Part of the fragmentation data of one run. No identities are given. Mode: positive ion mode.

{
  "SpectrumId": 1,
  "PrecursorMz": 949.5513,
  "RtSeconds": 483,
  "data": [[131.0878, 0.02], [150.0355, 0.03], [155.0255, 0.02], [163.9089, 0.02], [251.0448, 0.03], [283.0338, 0.02], [314.2696, 0.02], [352.7948, 0.02], [362.3566, 0.04], [364.1987, 0.02], [384.3262, 0.02], [425.2009, 0.02], [495.3758, 0.03], [590.3591, 0.03], [652.3839, 0.03], [718.0215, 0.02], [946.5568, 0.03], [949.5497, 1.00]]
}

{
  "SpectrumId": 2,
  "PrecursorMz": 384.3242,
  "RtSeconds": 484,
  "data": [[105.0723, 0.22], [137.1358, 0.13], [142.1229, 0.12], [147.1127, 0.13], [149.1371, 0.16], [162.1316, 0.18], [185.0901, 0.16], [212.2067, 0.12], [215.0285, 0.15], [259.2503, 0.14], [260.0157, 0.12], [264.2344, 0.15], [302.2540, 0.16], [304.2517, 0.13], [316.0855, 0.16], [325.3333, 0.13], [368.3466, 0.14], [384.3216, 1.00]]
}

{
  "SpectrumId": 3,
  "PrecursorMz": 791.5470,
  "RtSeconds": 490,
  "data": [[143.0914, 0.01], [152.8730, 0.02], [157.0555, 0.02], [184.0717, 0.07], [185.0763, 0.02], [236.0574, 0.01], [311.2894, 0.02], [313.3038, 0.02], [362.3376, 0.02], [363.3578, 0.02], [396.3260, 0.02], [452.2498, 0.01], [567.4868, 0.02], [621.3251, 0.02], [663.4009, 0.02], [788.4432, 0.01], [789.4699, 0.15], [791.5466, 1.00]]
}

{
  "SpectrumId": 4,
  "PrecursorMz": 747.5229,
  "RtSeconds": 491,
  "data": [[95.0864, 0.01], [109.1038, 0.01], [184.0732, 0.01], [191.1406, 0.01], [217.1093, 0.01], [311.3044, 0.01], [312.2973, 0.01], [322.3043, 0.01], [386.3467, 0.02], [577.5128, 0.01], [603.5364, 0.01], [604.5235, 0.02], [605.5433, 0.01], [744.4057, 0.01], [744.4849, 0.01], [745.4460, 0.01], [745.5587, 0.01], [747.5196, 1.00]]
}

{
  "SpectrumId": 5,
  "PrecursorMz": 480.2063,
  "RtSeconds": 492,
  "data": [[109.1009, 0.07], [137.0426, 0.05], [155.0900, 0.05], [157.1081, 0.09], [167.0903, 0.06], [173.1328, 0.04], [183.1171, 0.06], [225.1319, 0.23], [239.1451, 0.06], [243.1422, 0.04], [261.2245, 0.06], [277.2023, 0.07], [295.2115, 1.00], [296.2146, 0.16], [313.2239, 0.30], [314.2253, 0.05], [398.2156, 0.37], [399.2195, 0.10]]
}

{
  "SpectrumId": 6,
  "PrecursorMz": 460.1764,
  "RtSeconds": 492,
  "data": [[145.1000, 0.07], [167.0827, 0.04], [167.9900, 0.07], [189.1246, 0.36], [190.1331, 0.05], [195.0770, 0.06], [196.0820, 0.05], [197.0987, 0.04], [208.0878, 0.05], [237.1258, 1.00], [237.2509, 0.05], [238.1276, 0.20], [239.1310, 0.05], [356.1212, 0.08], [404.1056, 0.36], [405.1152, 0.11], [406.1115, 0.06], [460.1782, 0.23]]
}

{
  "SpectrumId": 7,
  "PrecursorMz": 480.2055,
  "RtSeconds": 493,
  "data": [[109.1046, 0.08], [115.0602, 0.09], [137.0437, 0.12], [157.1062, 0.15], [159.0837, 0.11], [167.0868, 0.08], [167.9991, 0.09], [168.9956, 0.08], [177.1644, 0.36], [189.1635, 0.31], [225.1286, 0.21], [295.1717, 0.10], [295.2118, 1.00], [296.2048, 0.09], [313.2141, 0.25], [314.2275, 0.08], [398.2142, 0.29], [399.2167, 0.19]]
}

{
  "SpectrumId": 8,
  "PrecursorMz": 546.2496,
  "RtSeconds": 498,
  "data": [[175.1135, 0.14], [189.1279, 0.04], [191.1457, 0.03], [231.1761, 1.00], [232.1794, 0.16], [293.1749, 0.04], [323.2048, 0.03], [396.1373, 0.03], [490.1893, 0.07], [533.3440, 0.03]]
}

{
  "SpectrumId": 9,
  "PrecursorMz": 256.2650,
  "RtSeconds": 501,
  "data": [[109.0984, 0.05], [131.0743, 0.09], [171.1151, 0.14], [199.1455, 0.11], [228.9297, 0.09], [237.0567, 0.03], [256.2626, 1.00]]
}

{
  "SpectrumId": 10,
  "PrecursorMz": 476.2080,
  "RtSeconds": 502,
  "data": [[105.0732, 0.39], [110.0639, 0.06], [128.0675, 0.06], [161.1042, 0.07], [161.1375, 0.10], [183.0794, 0.09], [190.1169, 0.06], [197.1006, 0.21], [210.1466, 0.07], [239.1447, 0.28], [253.1639, 0.08], [260.0234, 0.18], [316.0851, 0.14], [342.2133, 0.06], [364.0790, 0.19], [420.1486, 0.29], [421.1543, 0.12], [476.2071, 1.00]]
}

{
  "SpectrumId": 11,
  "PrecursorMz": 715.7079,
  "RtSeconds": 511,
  "data": [[199.9660, 0.05], [231.1774, 0.07], [239.2444, 0.06], [266.2614, 0.08], [270.2824, 0.07], [271.2880, 0.06], [313.1994, 0.05], [327.0772, 0.06], [352.3598, 0.66], [353.3670, 0.19], [354.3644, 0.09], [364.3571, 1.00], [365.3625, 0.27], [393.3082, 0.05], [405.3136, 0.06], [575.5065, 0.38], [576.5082, 0.16], [593.3829, 0.08]]
}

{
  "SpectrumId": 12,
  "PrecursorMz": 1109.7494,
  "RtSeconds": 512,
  "data": [[171.1496, 0.10], [189.1601, 0.45], [272.1979, 0.47], [290.2098, 1.00], [291.2117, 0.17], [486.4350, 0.15], [514.4254, 0.28], [515.4283, 0.21], [597.4639, 0.23], [615.4716, 0.24], [616.4745, 0.16], [668.5003, 0.31], [669.5004, 0.20], [686.5103, 0.21], [785.6150, 0.53], [786.6183, 0.34], [803.6226, 0.83], [804.6293, 0.29]]
}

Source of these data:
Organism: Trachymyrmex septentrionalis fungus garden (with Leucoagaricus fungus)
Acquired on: maXis
Study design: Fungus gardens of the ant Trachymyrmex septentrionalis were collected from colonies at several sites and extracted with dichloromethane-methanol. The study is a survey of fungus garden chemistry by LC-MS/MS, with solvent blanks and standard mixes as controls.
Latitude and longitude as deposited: 34.68 N, 78.60 W
Health: healthy
Material: fungus garden
Method: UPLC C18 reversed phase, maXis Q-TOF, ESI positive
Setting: North Carolina (colony collection site)
Extract: dichloromethane-methanol 2:1
Title: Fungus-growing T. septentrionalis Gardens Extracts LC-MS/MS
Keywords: Trachymyrmex septentrionalis
Repository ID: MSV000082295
